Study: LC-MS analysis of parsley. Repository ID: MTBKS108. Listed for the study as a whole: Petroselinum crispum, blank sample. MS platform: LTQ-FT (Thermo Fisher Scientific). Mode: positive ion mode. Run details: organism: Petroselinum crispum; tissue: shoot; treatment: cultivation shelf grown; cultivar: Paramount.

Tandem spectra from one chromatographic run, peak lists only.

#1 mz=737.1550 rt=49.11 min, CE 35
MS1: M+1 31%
271.0842|999 519.2109|526 651.2147|157 433.1464|49 489.2515|47 719.3194|31 475.2193|30 693.2540|24

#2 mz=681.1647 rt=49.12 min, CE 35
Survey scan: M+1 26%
301.1461|999 549.1351|489 648.2889|157 286.1800|92 595.2284|48 433.2359|36 523.1270|34 463.2075|31 258.1473|26

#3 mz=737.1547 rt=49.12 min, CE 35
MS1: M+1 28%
271.0802|999 519.1138|559 651.2208|160 433.0546|46 489.1595|41 475.1880|38 719.1281|32 693.0970|22

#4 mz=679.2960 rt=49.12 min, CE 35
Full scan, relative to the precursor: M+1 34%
647.3198|999 522.2277|279 464.3491|147 490.2756|114 629.2650|111 508.1248|72 643.2775|72 611.3436|55 603.3528|43 661.3256|38

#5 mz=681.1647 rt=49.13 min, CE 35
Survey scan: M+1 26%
301.0872|999 549.1556|537 302.1336|166 550.2111|128 286.1070|99 595.0986|49 649.2615|44 433.1951|34 258.0954|30 463.1625|30

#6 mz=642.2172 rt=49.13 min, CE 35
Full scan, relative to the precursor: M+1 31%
598.2211|999 434.2043|461 252.1343|165 478.2089|115 416.2439|67 234.1632|43 204.0974|42 460.1899|30 270.1442|23 296.2127|20

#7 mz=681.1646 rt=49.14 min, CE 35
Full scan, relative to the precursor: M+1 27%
301.1016|999 549.1001|505 648.2862|148 286.1741|98 463.1344|39 523.2541|33 595.1541|33 433.2739|29 649.4418|23 258.2001|23

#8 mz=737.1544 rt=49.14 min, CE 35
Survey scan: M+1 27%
271.0844|999 519.1639|550 651.1495|143 433.1548|49 489.2224|46 719.2477|36 475.2553|33 693.1010|22

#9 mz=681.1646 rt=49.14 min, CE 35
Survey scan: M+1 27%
301.0924|999 549.1574|519 302.1394|166 550.1342|128 286.0688|98 595.1251|55 649.3864|40 433.2699|38 258.0516|30 463.1522|29

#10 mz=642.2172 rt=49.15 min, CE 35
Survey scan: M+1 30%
598.1873|999 434.2074|446 252.1456|150 478.2782|129 416.2276|80 234.1832|46 204.1902|29 270.2084|25 460.1085|22

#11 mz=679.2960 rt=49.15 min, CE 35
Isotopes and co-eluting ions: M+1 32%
647.2933|999 522.1735|324 464.2806|143 490.2823|133 629.3422|128 508.2072|82 643.3613|74 401.2847|50 611.3954|47 603.3321|36

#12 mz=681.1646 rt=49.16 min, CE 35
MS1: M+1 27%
301.1226|999 549.1336|502 648.2278|113 286.0933|102 433.2269|31 258.1475|31 595.1687|28 463.2590|27 523.2219|23 505.1960|22
